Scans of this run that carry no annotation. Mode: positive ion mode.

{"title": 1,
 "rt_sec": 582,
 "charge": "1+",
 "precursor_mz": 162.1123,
 "mz": [162.1129, 102.0921, 90.0558, 73.0657, 84.0816, 55.0554, 105.0340, 72.0452],
 "RelativeIntensity": [100.0, 86.7, 41.7, 29.3, 21.1, 17.4, 6.0, 4.1]}

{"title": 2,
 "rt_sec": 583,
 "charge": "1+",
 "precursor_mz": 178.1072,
 "mz": [132.1024, 178.1078, 88.0224, 114.0917, 118.0866, 88.0765, 149.0244, 133.1057],
 "RelativeIntensity": [100.0, 78.0, 26.2, 19.9, 9.5, 8.6, 4.9, 3.0]}

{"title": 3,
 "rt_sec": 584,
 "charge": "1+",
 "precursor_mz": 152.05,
 "mz": [152.0476, 59.0740, 58.0663, 134.0606, 89.0605],
 "RelativeIntensity": [100.0, 27.6, 27.5, 9.0, 4.2]}

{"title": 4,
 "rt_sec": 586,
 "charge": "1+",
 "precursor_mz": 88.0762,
 "mz": [88.0766, 70.0661, 72.0818, 72.0454],
 "RelativeIntensity": [100.0, 32.2, 13.7, 4.1]}

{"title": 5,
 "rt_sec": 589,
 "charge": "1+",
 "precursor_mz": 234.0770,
 "mz": [144.9934, 234.0774, 112.0739],
 "RelativeIntensity": [100.0, 53.8, 33.0]}

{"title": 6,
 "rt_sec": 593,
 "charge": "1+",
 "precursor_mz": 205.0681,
 "mz": [149.0237, 205.0687, 57.0709, 116.0535, 142.0356, 150.0270, 203.0858],
 "RelativeIntensity": [100.0, 21.0, 17.7, 16.5, 6.3, 4.2, 3.7]}

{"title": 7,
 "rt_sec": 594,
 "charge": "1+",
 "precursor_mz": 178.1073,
 "mz": [132.1023, 178.1078, 88.0223, 114.0920, 88.0767, 149.0243],
 "RelativeIntensity": [100.0, 84.0, 19.7, 17.1, 8.8, 4.1]}

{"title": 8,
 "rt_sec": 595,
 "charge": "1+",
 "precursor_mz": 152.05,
 "mz": [152.0477, 59.0740, 58.0662, 79.0219, 148.1033],
 "RelativeIntensity": [100.0, 30.3, 25.5, 25.0, 2.6]}

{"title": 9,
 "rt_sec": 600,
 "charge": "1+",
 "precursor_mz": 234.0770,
 "mz": [144.9934, 234.0776, 112.0738],
 "RelativeIntensity": [100.0, 53.4, 28.7]}

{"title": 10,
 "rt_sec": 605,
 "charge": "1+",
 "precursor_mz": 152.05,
 "mz": [152.0477, 59.0740, 58.0661, 79.0219, 134.0604, 126.8353, 111.0328, 119.8636, 53.9299],
 "RelativeIntensity": [100.0, 35.8, 27.9, 4.8, 4.8, 2.9, 2.9, 2.9, 2.7]}

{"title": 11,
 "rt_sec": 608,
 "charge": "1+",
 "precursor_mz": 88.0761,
 "mz": [88.0765, 70.0661, 72.0817, 72.0453],
 "RelativeIntensity": [100.0, 34.4, 12.7, 3.7]}

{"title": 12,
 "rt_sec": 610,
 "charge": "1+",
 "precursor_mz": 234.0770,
 "mz": [144.9934, 234.0773, 112.0738],
 "RelativeIntensity": [100.0, 62.1, 34.3]}

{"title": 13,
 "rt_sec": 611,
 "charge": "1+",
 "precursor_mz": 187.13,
 "mz": [88.0224, 187.1269, 83.0863, 105.0486, 142.0690, 158.0819],
 "RelativeIntensity": [100.0, 46.8, 17.2, 3.4, 3.3, 3.2]}

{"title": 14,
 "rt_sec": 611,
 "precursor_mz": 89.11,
 "mz": [72.0817, 70.0661, 72.0453, 71.0694],
 "RelativeIntensity": [100.0, 43.6, 25.6, 4.8]}

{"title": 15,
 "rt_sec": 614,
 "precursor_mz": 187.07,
 "mz": [88.0224, 187.0718, 143.0457, 83.0865, 158.0813, 140.0713, 128.0712],
 "RelativeIntensity": [100.0, 68.5, 48.3, 15.4, 12.6, 8.1, 5.1]}

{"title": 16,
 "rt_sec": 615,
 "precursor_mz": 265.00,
 "mz": [241.9879, 265.0040, 223.9776, 256.0039, 103.0397, 116.0439, 213.2448],
 "RelativeIntensity": [100.0, 77.7, 36.8, 23.4, 22.2, 4.5, 3.7]}

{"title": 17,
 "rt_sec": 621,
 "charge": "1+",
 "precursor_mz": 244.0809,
 "mz": [130.0502, 97.0293, 226.0708, 180.0656, 84.0454, 83.0500, 226.1532, 114.0556, 107.0891],
 "RelativeIntensity": [100.0, 47.9, 30.4, 22.6, 5.4, 3.8, 3.4, 3.4, 3.3]}

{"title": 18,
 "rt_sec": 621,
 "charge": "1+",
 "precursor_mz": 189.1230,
 "mz": [112.0763, 189.1237, 70.0661, 129.1027, 130.0867, 172.0973, 113.0795],
 "RelativeIntensity": [100.0, 31.3, 26.6, 15.4, 10.8, 10.1, 3.6]}

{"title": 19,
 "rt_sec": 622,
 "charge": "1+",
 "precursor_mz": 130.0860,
 "mz": [70.0661, 84.0452, 102.0555, 130.0866, 56.0505, 88.0400, 85.0767, 71.0694, 112.0760, 72.0692],
 "RelativeIntensity": [100.0, 37.4, 20.7, 19.2, 8.6, 7.0, 6.6, 6.1, 5.9, 3.4]}

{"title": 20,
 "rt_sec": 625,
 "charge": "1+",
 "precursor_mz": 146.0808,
 "mz": [128.0711, 100.0763, 146.0815, 82.0660, 72.0453, 100.0400, 103.0396, 123.9653, 86.0608, 80.9098],
 "RelativeIntensity": [100.0, 99.1, 89.0, 57.0, 24.8, 21.0, 8.1, 6.9, 5.0, 5.0]}

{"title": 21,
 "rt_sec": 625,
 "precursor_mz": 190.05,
 "mz": [112.0762, 70.0661, 129.1026, 172.0972, 113.0797, 130.0869, 154.0864],
 "RelativeIntensity": [100.0, 28.6, 16.8, 13.0, 11.3, 10.0, 3.1]}

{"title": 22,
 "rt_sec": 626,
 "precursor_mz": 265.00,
 "mz": [241.9877, 265.0037, 223.9774, 256.0026, 103.0396, 247.0722, 109.1145, 87.0024, 71.0805],
 "RelativeIntensity": [100.0, 72.5, 29.6, 27.6, 21.6, 6.3, 3.6, 3.3, 3.1]}

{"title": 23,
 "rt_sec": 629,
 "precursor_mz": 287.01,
 "mz": [83.0500, 186.9633],
 "RelativeIntensity": [100.0, 12.5]}

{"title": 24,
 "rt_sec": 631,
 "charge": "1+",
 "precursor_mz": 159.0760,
 "mz": [131.0818, 76.9288, 102.0555, 114.0555, 85.0769, 159.0776, 99.0813, 58.0661, 113.0718, 56.0505],
 "RelativeIntensity": [100.0, 27.7, 21.2, 20.0, 18.0, 13.8, 6.0, 4.5, 4.1, 3.7]}

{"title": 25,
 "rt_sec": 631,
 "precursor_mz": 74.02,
 "mz": [56.0504, 56.7442, 51.1662, 54.2162],
 "RelativeIntensity": [100.0, 68.2, 65.1, 65.0]}

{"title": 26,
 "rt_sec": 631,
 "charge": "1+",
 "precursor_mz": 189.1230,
 "mz": [112.0763, 189.1238, 70.0661, 129.1027, 172.0972, 130.0867, 113.0795],
 "RelativeIntensity": [100.0, 30.2, 26.9, 16.3, 11.4, 10.4, 3.7]}

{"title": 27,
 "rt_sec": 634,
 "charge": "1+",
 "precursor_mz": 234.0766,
 "mz": [144.9935, 234.0765, 112.0739, 106.8631, 62.0307, 129.0160, 71.9687, 58.9667, 55.9757],
 "RelativeIntensity": [100.0, 51.9, 28.4, 4.7, 4.6, 4.6, 4.1, 3.3, 3.2]}

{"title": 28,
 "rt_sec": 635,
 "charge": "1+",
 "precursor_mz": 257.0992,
 "mz": [257.0993, 124.0401, 60.0454, 80.9488, 82.9458, 116.8501, 151.9353],
 "RelativeIntensity": [100.0, 22.1, 12.5, 12.1, 4.8, 3.2, 2.9]}

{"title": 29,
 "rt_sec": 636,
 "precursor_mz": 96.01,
 "mz": [68.0504, 67.0552, 54.0348, 75.0798],
 "RelativeIntensity": [100.0, 85.0, 23.8, 16.1]}

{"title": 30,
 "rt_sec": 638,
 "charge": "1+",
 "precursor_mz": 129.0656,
 "mz": [83.0612, 129.0662, 84.0451, 70.0660, 112.0761],
 "RelativeIntensity": [100.0, 93.8, 26.1, 4.3, 3.5]}

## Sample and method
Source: Sphingomonas_sp
Acquired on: Q Exactive
Preparation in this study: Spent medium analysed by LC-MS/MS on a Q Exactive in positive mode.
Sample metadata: strain: URHD0057; method: Q Exactive, positive mode, LC-MS/MS; treatment: bacterial isolate incubation in plant exudates; material: spent medium
Project: Avena isolates exudates uptake
